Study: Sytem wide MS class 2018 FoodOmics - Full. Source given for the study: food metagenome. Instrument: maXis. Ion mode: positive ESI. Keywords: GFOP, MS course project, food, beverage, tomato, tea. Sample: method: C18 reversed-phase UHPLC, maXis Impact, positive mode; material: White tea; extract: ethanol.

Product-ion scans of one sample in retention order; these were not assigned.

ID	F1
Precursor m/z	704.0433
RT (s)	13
{127.038, 158}
{145.048, 292}
{163.060, 285}
{185.040, 49}
{200.045, 55}
{203.054, 116}
{245.050, 115}
{272.065, 74}
{281.070, 167}
{325.114, 91}
{360.150, 83}
{362.098, 196}
{365.104, 1000}
{366.108, 130}

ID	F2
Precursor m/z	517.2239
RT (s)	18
{84.045, 23}
{129.102, 144}
{130.050, 58}
{157.097, 11}
{158.081, 451}
{159.084, 47}
{175.108, 1000}
{176.110, 97}
{177.112, 12}

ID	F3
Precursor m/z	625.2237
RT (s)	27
{175.107, 30}
{217.049, 29}
{283.080, 19}
{393.971, 29}
{413.978, 20}
{415.972, 17}
{455.987, 24}
{475.993, 29}
{477.989, 49}
{540.006, 127}
{541.005, 18}
{558.017, 44}
{622.029, 1000}
{623.032, 237}

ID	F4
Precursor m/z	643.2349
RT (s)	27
{139.038, 1000}
{158.081, 219}
{163.038, 561}
{175.108, 576}
{181.050, 619}
{205.048, 464}
{235.061, 234}
{247.061, 190}
{265.072, 274}
{283.080, 482}
{301.091, 190}
{331.081, 141}
{349.089, 151}
{433.114, 192}

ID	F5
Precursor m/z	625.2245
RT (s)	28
{175.107, 30}
{217.049, 26}
{331.954, 21}
{393.971, 37}
{413.976, 24}
{415.972, 21}
{455.989, 25}
{475.992, 39}
{477.990, 56}
{540.006, 132}
{541.007, 23}
{558.016, 51}
{622.029, 1000}
{623.031, 241}

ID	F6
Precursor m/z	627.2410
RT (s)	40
{139.039, 236}
{163.037, 176}
{175.107, 151}
{181.050, 158}
{205.049, 221}
{235.060, 148}
{247.061, 94}
{265.070, 135}
{283.083, 264}
{301.090, 436}
{477.991, 104}
{542.011, 107}
{624.034, 1000}
{625.036, 186}

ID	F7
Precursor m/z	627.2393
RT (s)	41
{139.040, 278}
{151.039, 101}
{163.039, 156}
{175.107, 287}
{181.049, 330}
{205.050, 258}
{235.059, 116}
{247.057, 121}
{265.072, 112}
{283.080, 358}
{284.083, 96}
{301.092, 323}
{624.035, 1000}
{625.032, 181}

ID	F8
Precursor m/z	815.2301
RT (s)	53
{127.039, 197}
{139.038, 138}
{188.070, 1000}
{189.075, 174}
{205.096, 322}
{263.055, 136}
{275.055, 252}
{287.056, 303}
{305.065, 251}
{306.070, 157}
{307.077, 142}
{425.086, 140}
{443.096, 269}
{611.138, 144}

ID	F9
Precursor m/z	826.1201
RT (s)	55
{146.062, 12}
{188.070, 302}
{189.074, 50}
{203.055, 11}
{205.096, 104}
{206.098, 19}
{540.001, 18}
{622.028, 1000}
{623.033, 159}
{624.029, 19}

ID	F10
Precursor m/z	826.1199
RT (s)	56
{188.071, 291}
{189.069, 36}
{203.055, 27}
{205.099, 122}
{540.004, 35}
{622.028, 1000}
{623.033, 174}

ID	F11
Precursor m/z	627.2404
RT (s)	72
{139.038, 91}
{175.106, 62}
{181.050, 82}
{205.049, 222}
{235.061, 72}
{247.062, 77}
{283.080, 89}
{301.091, 143}
{477.996, 57}
{542.009, 124}
{560.020, 62}
{623.038, 86}
{624.036, 1000}
{625.040, 151}

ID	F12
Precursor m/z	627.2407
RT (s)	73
{139.039, 92}
{158.078, 68}
{163.038, 136}
{175.107, 64}
{181.052, 145}
{205.049, 144}
{235.061, 86}
{247.057, 95}
{283.084, 165}
{301.091, 126}
{542.014, 79}
{623.026, 60}
{624.033, 1000}
{625.036, 218}

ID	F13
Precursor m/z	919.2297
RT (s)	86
{139.039, 677}
{140.041, 49}
{151.038, 80}
{163.038, 24}
{169.050, 78}
{181.049, 97}
{182.052, 11}
{289.070, 79}
{290.075, 14}
{307.081, 1000}
{308.084, 194}
{309.086, 27}

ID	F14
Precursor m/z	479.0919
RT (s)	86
{139.038, 1000}
{140.042, 94}
{206.995, 82}
{213.009, 42}
{243.016, 82}
{251.037, 55}
{255.018, 57}
{261.027, 82}
{337.024, 44}
{345.026, 91}
{363.038, 278}
{364.042, 48}
{381.050, 158}
{393.051, 47}

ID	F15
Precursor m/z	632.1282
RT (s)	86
{139.038, 1000}
{140.042, 101}
{151.039, 61}
{169.050, 71}
{181.048, 126}
{289.071, 79}
{307.081, 411}
{326.054, 73}
{329.064, 651}
{330.067, 79}
{335.058, 129}
{363.039, 149}
{381.048, 98}
{393.050, 71}

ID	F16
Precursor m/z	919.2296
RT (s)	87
{139.039, 821}
{140.042, 62}
{151.038, 91}
{163.039, 23}
{169.049, 86}
{170.052, 10}
{181.049, 115}
{182.052, 10}
{289.070, 78}
{290.073, 12}
{307.081, 1000}
{308.084, 177}
{309.087, 27}

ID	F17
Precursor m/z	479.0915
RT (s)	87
{139.038, 1000}
{140.042, 99}
{198.991, 42}
{225.008, 94}
{243.017, 170}
{257.034, 42}
{261.028, 107}
{289.068, 47}
{335.057, 48}
{337.026, 64}
{345.028, 81}
{363.037, 209}
{364.042, 53}
{381.050, 159}

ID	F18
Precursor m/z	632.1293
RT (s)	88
{139.038, 1000}
{140.042, 70}
{151.039, 56}
{181.048, 93}
{289.071, 83}
{307.081, 407}
{326.055, 91}
{329.063, 595}
{330.066, 84}
{335.058, 112}
{363.039, 198}
{375.040, 58}
{381.049, 98}
{393.049, 78}

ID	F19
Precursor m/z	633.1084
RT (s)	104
{123.043, 234}
{139.038, 465}
{153.017, 149}
{165.016, 205}
{165.056, 96}
{233.043, 327}
{249.040, 178}
{267.048, 330}
{277.034, 283}
{291.087, 467}
{295.042, 361}
{313.057, 1000}
{314.054, 227}
{463.092, 93}

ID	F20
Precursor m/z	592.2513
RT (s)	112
{123.046, 71}
{127.039, 104}
{139.039, 167}
{177.055, 214}
{205.048, 449}
{206.051, 129}
{245.037, 54}
{250.107, 1000}
{257.041, 58}
{262.109, 151}
{263.113, 58}
{327.085, 107}
{400.141, 270}
{418.149, 230}

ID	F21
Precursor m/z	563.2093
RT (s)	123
{153.020, 25}
{195.086, 112}
{290.091, 20}
{293.100, 1000}
{294.103, 125}
{295.104, 36}
{309.062, 25}
{315.065, 19}
{319.080, 23}
{325.039, 125}
{326.042, 23}
{327.079, 73}
{369.085, 24}

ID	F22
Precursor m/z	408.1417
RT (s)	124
{144.037, 152}
{166.045, 245}
{175.050, 137}
{194.079, 136}
{195.088, 155}
{204.062, 234}
{210.077, 98}
{217.069, 531}
{223.067, 124}
{232.072, 1000}
{235.081, 107}
{241.077, 975}
{287.067, 139}
{320.106, 322}

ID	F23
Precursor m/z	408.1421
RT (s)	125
{144.037, 169}
{153.041, 141}
{166.045, 256}
{175.050, 166}
{194.079, 129}
{195.088, 156}
{204.062, 239}
{217.070, 522}
{223.068, 127}
{232.072, 981}
{235.079, 105}
{241.077, 1000}
{287.066, 142}
{320.106, 262}

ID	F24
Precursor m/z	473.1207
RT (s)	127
{84.960, 504}
{102.970, 136}
{195.087, 157}
{241.076, 45}
{279.039, 283}
{283.062, 78}
{297.051, 984}
{298.053, 103}
{299.060, 39}
{301.070, 51}
{315.061, 1000}
{316.061, 94}
{323.066, 61}

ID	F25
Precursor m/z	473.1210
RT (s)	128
{84.960, 239}
{102.970, 103}
{163.039, 56}
{195.089, 154}
{279.040, 234}
{295.029, 40}
{297.051, 852}
{298.058, 51}
{315.061, 1000}
{316.063, 109}

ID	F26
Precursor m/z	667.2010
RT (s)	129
{84.960, 80}
{163.038, 16}
{195.087, 34}
{279.039, 182}
{280.043, 28}
{287.059, 14}
{297.050, 808}
{298.056, 83}
{315.061, 1000}
{316.066, 137}
{317.064, 22}
{473.120, 76}
{474.121, 14}
{491.133, 26}

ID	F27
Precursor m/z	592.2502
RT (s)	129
{139.041, 47}
{177.055, 157}
{195.087, 141}
{205.049, 389}
{206.055, 53}
{217.048, 55}
{250.107, 1000}
{251.110, 162}
{262.108, 107}
{327.089, 74}
{355.083, 45}
{400.141, 126}
{401.143, 35}
{418.150, 121}

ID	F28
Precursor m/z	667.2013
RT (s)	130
{84.960, 92}
{120.980, 17}
{195.085, 42}
{279.039, 206}
{280.046, 23}
{297.051, 748}
{298.054, 81}
{299.054, 30}
{315.061, 1000}
{316.062, 119}
{317.061, 20}
{473.120, 64}
{474.126, 17}
{491.127, 22}

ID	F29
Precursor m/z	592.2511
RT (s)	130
{139.036, 46}
{177.052, 153}
{195.090, 74}
{205.048, 357}
{217.053, 59}
{250.107, 1000}
{251.111, 142}
{262.111, 80}
{275.053, 43}
{287.060, 44}
{289.067, 50}
{327.084, 118}
{400.141, 159}
{418.150, 102}

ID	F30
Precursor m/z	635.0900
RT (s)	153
{139.040, 66}
{153.018, 94}
{181.051, 75}
{259.022, 62}
{277.034, 1000}
{278.034, 188}
{303.012, 376}
{304.017, 59}
{447.051, 39}

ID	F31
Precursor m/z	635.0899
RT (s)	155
{139.038, 73}
{153.018, 171}
{181.048, 166}
{235.062, 69}
{277.034, 1000}
{278.040, 135}
{303.014, 331}
{304.015, 55}

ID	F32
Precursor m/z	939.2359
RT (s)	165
{301.069, 68}
{318.097, 139}
{409.090, 54}
{601.131, 1000}
{602.138, 481}
{603.139, 68}

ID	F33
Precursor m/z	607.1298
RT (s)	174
{139.039, 277}
{151.040, 104}
{153.017, 134}
{163.037, 106}
{165.018, 710}
{177.018, 122}
{179.032, 190}
{181.049, 115}
{183.028, 201}
{195.089, 123}
{221.044, 599}
{233.043, 606}
{251.054, 443}
{269.065, 1000}

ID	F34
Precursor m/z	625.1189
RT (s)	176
{331.956, 13}
{351.960, 13}
{393.970, 26}
{413.975, 23}
{415.972, 16}
{455.987, 22}
{475.993, 28}
{477.990, 46}
{540.006, 111}
{541.010, 16}
{558.016, 42}
{622.029, 1000}
{623.032, 201}

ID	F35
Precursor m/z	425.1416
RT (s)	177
{91.054, 51}
{139.040, 106}
{249.035, 43}
{327.075, 40}
{425.142, 1000}

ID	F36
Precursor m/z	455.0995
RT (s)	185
{123.046, 71}
{139.039, 1000}
{140.042, 109}
{163.037, 72}
{165.019, 43}
{178.999, 44}
{179.035, 86}
{181.049, 59}
{221.046, 46}
{244.068, 46}
{245.044, 52}
{333.058, 75}
{347.042, 156}
{365.055, 73}

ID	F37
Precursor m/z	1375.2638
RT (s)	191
{139.039, 1000}
{140.042, 82}
{151.039, 233}
{152.042, 21}
{153.018, 71}
{163.038, 14}
{181.049, 14}
{289.070, 394}
{290.074, 66}
{307.081, 96}
{308.084, 15}
{459.092, 421}
{460.096, 105}
{461.099, 22}

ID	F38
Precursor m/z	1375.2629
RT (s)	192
{139.038, 1000}
{140.042, 83}
{151.039, 224}
{152.042, 17}
{153.018, 73}
{163.039, 14}
{181.049, 14}
{289.070, 390}
{290.074, 62}
{307.081, 90}
{308.083, 15}
{459.093, 378}
{460.096, 96}
{461.099, 20}

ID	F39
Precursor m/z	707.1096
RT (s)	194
{139.039, 1000}
{140.041, 124}
{151.038, 112}
{153.019, 146}
{249.112, 93}
{289.071, 645}
{290.077, 100}
{327.016, 107}
{345.030, 167}
{363.037, 114}
{364.045, 86}
{497.041, 97}
{515.048, 190}
{685.066, 165}

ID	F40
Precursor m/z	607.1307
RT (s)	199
{139.039, 1000}
{151.038, 309}
{153.018, 189}
{163.037, 127}
{165.054, 370}
{179.034, 106}
{191.034, 252}
{233.046, 117}
{281.065, 215}
{315.053, 219}
{371.073, 109}
{419.092, 126}
{443.169, 151}
{605.218, 800}

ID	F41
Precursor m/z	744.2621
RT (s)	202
{139.039, 58}
{177.055, 170}
{189.053, 52}
{205.049, 321}
{217.050, 65}
{250.107, 1000}
{251.110, 162}
{262.108, 588}
{263.111, 83}
{285.132, 85}
{327.088, 56}
{400.138, 166}
{570.160, 169}
{571.162, 51}

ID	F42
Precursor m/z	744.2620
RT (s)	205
{177.054, 136}
{189.053, 38}
{205.049, 313}
{206.053, 46}
{217.048, 51}
{250.107, 1000}
{251.110, 155}
{262.107, 566}
{263.111, 102}
{327.086, 52}
{400.139, 190}
{401.143, 53}
{570.162, 159}
{571.164, 57}

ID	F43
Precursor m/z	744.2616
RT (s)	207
{139.039, 147}
{153.018, 152}
{177.056, 114}
{205.049, 305}
{217.050, 68}
{250.107, 1000}
{251.112, 133}
{262.107, 693}
{263.110, 94}
{400.139, 247}
{401.146, 60}
{425.086, 61}
{570.159, 119}
{571.162, 61}

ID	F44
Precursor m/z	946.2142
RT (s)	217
{139.039, 1000}
{140.042, 68}
{151.038, 186}
{152.043, 26}
{163.038, 23}
{167.033, 240}
{168.037, 25}
{205.049, 16}
{271.055, 14}
{289.070, 223}
{290.073, 36}
{307.079, 21}
{473.110, 52}
{474.109, 17}

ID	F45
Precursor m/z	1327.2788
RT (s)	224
{123.044, 1000}
{139.040, 152}
{151.038, 254}
{153.018, 285}
{273.075, 262}
{274.078, 70}
{287.055, 118}
{291.084, 144}
{303.049, 87}
{393.094, 63}
{409.091, 49}
{425.084, 44}
{443.098, 302}
{444.105, 94}

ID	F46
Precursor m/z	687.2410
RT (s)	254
{139.038, 218}
{151.039, 87}
{153.017, 66}
{158.081, 93}
{175.107, 170}
{193.086, 1000}
{194.087, 115}
{205.084, 54}
{289.253, 59}
{295.266, 40}
{307.269, 95}
{325.268, 36}
{343.113, 71}
{685.353, 41}

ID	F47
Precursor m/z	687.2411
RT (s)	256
{139.039, 280}
{153.020, 127}
{163.042, 78}
{175.107, 92}
{193.086, 1000}
{194.089, 156}
{205.086, 53}
{207.069, 55}
{221.117, 108}
{241.085, 116}
{301.070, 58}
{343.120, 76}

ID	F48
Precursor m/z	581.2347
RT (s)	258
{139.038, 50}
{151.036, 34}
{153.018, 63}
{159.043, 37}
{195.088, 59}
{382.139, 56}
{384.152, 47}
{397.093, 40}
{579.220, 1000}
{581.235, 682}

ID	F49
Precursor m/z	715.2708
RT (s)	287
{139.039, 940}
{140.042, 118}
{151.038, 184}
{158.080, 108}
{163.038, 307}
{165.055, 93}
{175.107, 172}
{221.117, 1000}
{222.118, 150}
{233.118, 193}
{301.068, 99}
{319.077, 113}
{371.149, 117}
{541.168, 68}

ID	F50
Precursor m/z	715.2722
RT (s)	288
{139.039, 1000}
{140.043, 87}
{151.039, 126}
{153.017, 81}
{163.039, 333}
{165.055, 186}
{175.107, 192}
{219.098, 67}
{221.118, 942}
{222.121, 150}
{233.116, 238}
{301.065, 97}
{319.081, 90}
{371.148, 125}

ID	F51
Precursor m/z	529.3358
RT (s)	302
{139.036, 76}
{147.079, 53}
{331.081, 240}
{527.327, 103}
{529.336, 1000}

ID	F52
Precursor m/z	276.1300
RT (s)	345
{88.076, 46}
{102.093, 37}
{106.087, 53}
{230.246, 34}
{256.265, 219}
{257.268, 55}
{274.274, 1000}

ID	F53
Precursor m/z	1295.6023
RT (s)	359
{163.061, 142}
{211.146, 71}
{299.072, 66}
{319.100, 103}
{343.063, 219}
{419.335, 89}
{511.358, 84}
{529.365, 93}
{639.173, 1000}
{640.178, 196}
{641.178, 79}
{679.417, 310}
{680.417, 82}
{1295.610, 701}

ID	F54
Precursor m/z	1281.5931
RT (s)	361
{163.059, 156}
{305.083, 145}
{339.090, 99}
{343.062, 167}
{419.331, 152}
{511.356, 93}
{529.365, 100}
{625.158, 1000}
{626.165, 251}
{627.161, 95}
{659.135, 94}
{679.419, 367}
{680.422, 117}
{1281.594, 612}

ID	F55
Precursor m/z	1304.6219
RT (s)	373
{131.049, 1000}
{163.059, 537}
{201.128, 211}
{211.148, 230}
{339.091, 298}
{401.322, 232}
{407.333, 279}
{419.329, 759}
{437.339, 300}
{479.352, 176}
{537.372, 481}
{555.385, 367}
{556.382, 176}
{639.177, 221}

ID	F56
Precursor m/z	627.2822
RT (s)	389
{542.012, 39}
{567.259, 154}
{568.262, 57}
{624.035, 253}
{625.037, 33}
{625.268, 28}
{627.281, 1000}

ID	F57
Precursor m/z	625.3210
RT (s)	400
{289.943, 14}
{331.956, 15}
{351.960, 16}
{393.969, 35}
{413.977, 27}
{415.973, 17}
{455.988, 31}
{475.994, 36}
{477.990, 63}
{540.005, 141}
{541.010, 19}
{558.018, 47}
{622.029, 1000}
{623.032, 256}

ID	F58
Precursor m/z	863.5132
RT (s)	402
{184.073, 178}
{535.290, 46}
{536.283, 44}
{569.292, 89}
{859.486, 50}
{860.486, 106}
{861.499, 546}
{863.514, 1000}

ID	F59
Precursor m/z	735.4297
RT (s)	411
{184.074, 190}
{441.210, 101}
{442.223, 50}
{733.423, 120}
{735.431, 1000}

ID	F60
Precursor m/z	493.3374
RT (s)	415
{125.001, 111}
{184.073, 1000}
{185.076, 65}
{239.238, 115}
{313.277, 142}
{331.284, 58}

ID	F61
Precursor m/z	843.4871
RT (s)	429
{184.074, 576}
{313.272, 80}
{314.279, 48}
{535.286, 52}
{828.535, 43}
{843.489, 1000}

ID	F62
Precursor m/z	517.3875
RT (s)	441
{109.102, 24}
{331.222, 28}
{483.343, 35}
{497.362, 40}
{514.353, 55}
{515.370, 314}
{517.387, 1000}

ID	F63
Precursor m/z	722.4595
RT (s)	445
{125.000, 42}
{171.101, 42}
{184.074, 1000}
{185.078, 52}
{189.114, 70}
{227.128, 376}
{245.137, 187}
{313.275, 323}
{453.143, 41}
{483.369, 142}
{495.366, 259}
{496.369, 81}
{719.420, 48}
{722.460, 83}

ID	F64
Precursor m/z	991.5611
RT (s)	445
{184.074, 67}
{515.326, 29}
{697.332, 35}
{987.626, 32}
{989.554, 63}
{991.563, 1000}

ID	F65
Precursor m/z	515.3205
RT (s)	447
{263.161, 82}
{331.225, 50}
{415.278, 52}
{483.349, 72}
{497.350, 65}
{512.360, 52}
{513.357, 606}
{515.319, 1000}

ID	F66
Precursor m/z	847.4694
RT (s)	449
{184.073, 160}
{273.182, 23}
{275.197, 20}
{313.272, 103}
{314.275, 27}
{365.232, 21}
{535.280, 16}
{591.226, 47}
{603.460, 22}
{659.360, 32}
{843.507, 19}
{844.507, 45}
{845.502, 363}
{847.467, 1000}

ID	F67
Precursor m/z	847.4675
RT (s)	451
{184.074, 49}
{273.186, 9}
{289.182, 9}
{313.273, 36}
{314.272, 9}
{535.291, 11}
{551.287, 13}
{591.229, 56}
{592.223, 21}
{659.360, 27}
{685.411, 18}
{844.486, 13}
{845.502, 319}
{847.466, 1000}

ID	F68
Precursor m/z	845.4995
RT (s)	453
{159.118, 25}
{184.074, 112}
{273.184, 79}
{275.194, 29}
{291.198, 26}
{313.271, 92}
{314.279, 27}
{365.229, 66}
{535.295, 45}
{587.467, 24}
{603.461, 43}
{842.520, 27}
{843.489, 124}
{845.503, 1000}

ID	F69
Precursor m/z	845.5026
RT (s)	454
{184.073, 189}
{227.128, 29}
{273.187, 39}
{275.205, 35}
{291.195, 54}
{313.270, 96}
{314.274, 26}
{347.229, 25}
{365.234, 50}
{535.288, 60}
{551.279, 41}
{587.471, 25}
{843.486, 148}
{845.501, 1000}

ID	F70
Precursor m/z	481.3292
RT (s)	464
{128.506, 41}
{479.318, 65}
{481.328, 1000}

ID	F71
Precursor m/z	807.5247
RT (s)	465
{184.073, 1000}
{185.074, 44}
{229.145, 42}
{275.201, 143}
{335.261, 200}
{336.260, 78}
{349.235, 43}
{367.245, 57}
{609.454, 53}
{627.466, 71}
{776.533, 37}
{786.530, 47}
{804.536, 61}
{805.534, 38}

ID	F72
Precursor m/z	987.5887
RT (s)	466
{534.699, 40}
{731.347, 33}
{983.562, 71}
{985.571, 469}
{987.587, 1000}

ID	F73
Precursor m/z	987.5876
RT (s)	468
{184.076, 23}
{497.363, 17}
{659.361, 28}
{732.349, 20}
{983.552, 70}
{984.558, 73}
{985.567, 251}
{987.587, 1000}

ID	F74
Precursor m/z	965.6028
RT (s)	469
{184.074, 131}
{229.143, 399}
{269.171, 115}
{275.199, 160}
{289.182, 181}
{293.210, 122}
{313.272, 1000}
{314.275, 195}
{335.257, 220}
{349.237, 201}
{367.247, 167}
{467.374, 178}
{507.410, 170}
{623.430, 238}

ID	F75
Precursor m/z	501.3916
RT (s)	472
{498.364, 60}
{499.378, 290}
{501.391, 1000}

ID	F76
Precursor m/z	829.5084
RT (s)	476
{184.072, 374}
{313.276, 46}
{413.218, 21}
{507.402, 41}
{508.407, 20}
{535.289, 127}
{536.294, 59}
{643.455, 20}
{645.470, 59}
{646.468, 37}
{769.464, 80}
{826.524, 27}
{827.525, 30}
{829.507, 1000}

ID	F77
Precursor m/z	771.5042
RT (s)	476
{135.118, 33}
{147.118, 52}
{183.115, 48}
{184.072, 39}
{313.274, 48}
{527.369, 32}
{535.422, 37}
{536.419, 32}
{539.371, 35}
{591.438, 47}
{609.452, 1000}
{610.453, 473}
{611.465, 148}
{771.502, 258}

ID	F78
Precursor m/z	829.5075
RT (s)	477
{184.073, 382}
{185.076, 12}
{273.178, 21}
{313.274, 52}
{336.260, 15}
{347.224, 12}
{507.412, 13}
{535.289, 140}
{536.291, 47}
{645.468, 38}
{769.457, 30}
{826.529, 21}
{827.500, 15}
{829.507, 1000}

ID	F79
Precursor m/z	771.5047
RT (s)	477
{184.074, 46}
{185.134, 35}
{501.356, 42}
{517.404, 56}
{518.419, 61}
{535.431, 35}
{591.439, 72}
{592.442, 48}
{593.455, 36}
{609.453, 1000}
{610.454, 530}
{611.465, 88}
{621.458, 39}
{771.505, 215}

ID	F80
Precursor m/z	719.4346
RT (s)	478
{184.074, 132}
{441.209, 116}
{519.296, 137}
{520.300, 73}
{717.422, 45}
{719.434, 1000}

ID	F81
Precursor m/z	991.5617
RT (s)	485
{341.308, 45}
{501.390, 65}
{713.335, 58}
{987.586, 181}
{988.590, 135}
{989.551, 51}
{989.594, 80}
{991.562, 1000}

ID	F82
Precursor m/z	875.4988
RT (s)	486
{109.096, 39}
{184.071, 91}
{279.159, 335}
{280.164, 41}
{314.272, 33}
{535.365, 34}
{535.400, 106}
{591.225, 50}
{617.436, 51}
{873.529, 53}
{875.499, 1000}

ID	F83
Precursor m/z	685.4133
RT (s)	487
{184.074, 63}
{313.274, 39}
{429.169, 163}
{445.261, 43}
{497.307, 68}
{498.311, 50}
{553.205, 40}
{575.198, 52}
{682.451, 49}
{683.428, 74}
{685.413, 1000}

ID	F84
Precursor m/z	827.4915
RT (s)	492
{184.072, 387}
{217.158, 57}
{273.184, 151}
{313.274, 135}
{347.222, 148}
{348.224, 69}
{519.292, 133}
{549.267, 68}
{585.449, 84}
{604.462, 41}
{824.532, 62}
{825.474, 63}
{825.521, 68}
{827.490, 1000}

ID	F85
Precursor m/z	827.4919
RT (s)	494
{184.074, 706}
{273.182, 77}
{313.275, 82}
{347.223, 92}
{519.293, 83}
{549.264, 97}
{585.441, 49}
{646.474, 47}
{823.508, 49}
{824.525, 52}
{825.521, 114}
{827.492, 1000}

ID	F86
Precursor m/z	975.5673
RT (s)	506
{184.076, 13}
{313.274, 8}
{341.310, 7}
{353.267, 16}
{354.269, 9}
{644.007, 21}
{681.342, 34}
{682.354, 15}
{683.355, 7}
{697.343, 20}
{813.523, 13}
{971.571, 11}
{973.557, 11}
{975.568, 1000}

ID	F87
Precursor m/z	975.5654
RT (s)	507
{184.072, 9}
{313.272, 9}
{341.302, 5}
{353.266, 19}
{644.000, 5}
{681.342, 27}
{682.371, 7}
{697.341, 19}
{698.333, 9}
{813.491, 6}
{814.532, 6}
{971.574, 5}
{973.557, 8}
{975.566, 1000}

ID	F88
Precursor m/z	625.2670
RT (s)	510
{331.954, 27}
{393.969, 42}
{413.978, 28}
{415.971, 30}
{455.985, 24}
{475.992, 46}
{477.988, 61}
{538.259, 44}
{540.006, 126}
{558.018, 65}
{565.246, 28}
{622.030, 1000}
{623.032, 250}
{625.266, 72}

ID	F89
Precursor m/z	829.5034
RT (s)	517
{109.100, 43}
{184.072, 367}
{239.237, 63}
{313.275, 94}
{333.205, 62}
{335.259, 50}
{519.288, 117}
{520.301, 43}
{551.282, 54}
{573.486, 522}
{574.496, 164}
{826.525, 62}
{827.488, 129}
{829.508, 1000}

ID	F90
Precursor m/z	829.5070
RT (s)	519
{184.073, 198}
{185.077, 18}
{275.192, 20}
{313.273, 37}
{333.205, 28}
{349.239, 32}
{519.296, 88}
{520.300, 21}
{551.279, 44}
{573.487, 278}
{574.491, 78}
{827.499, 57}
{827.563, 18}
{829.507, 1000}

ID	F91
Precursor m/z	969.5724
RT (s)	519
{184.072, 67}
{659.350, 67}
{967.566, 109}
{969.576, 1000}
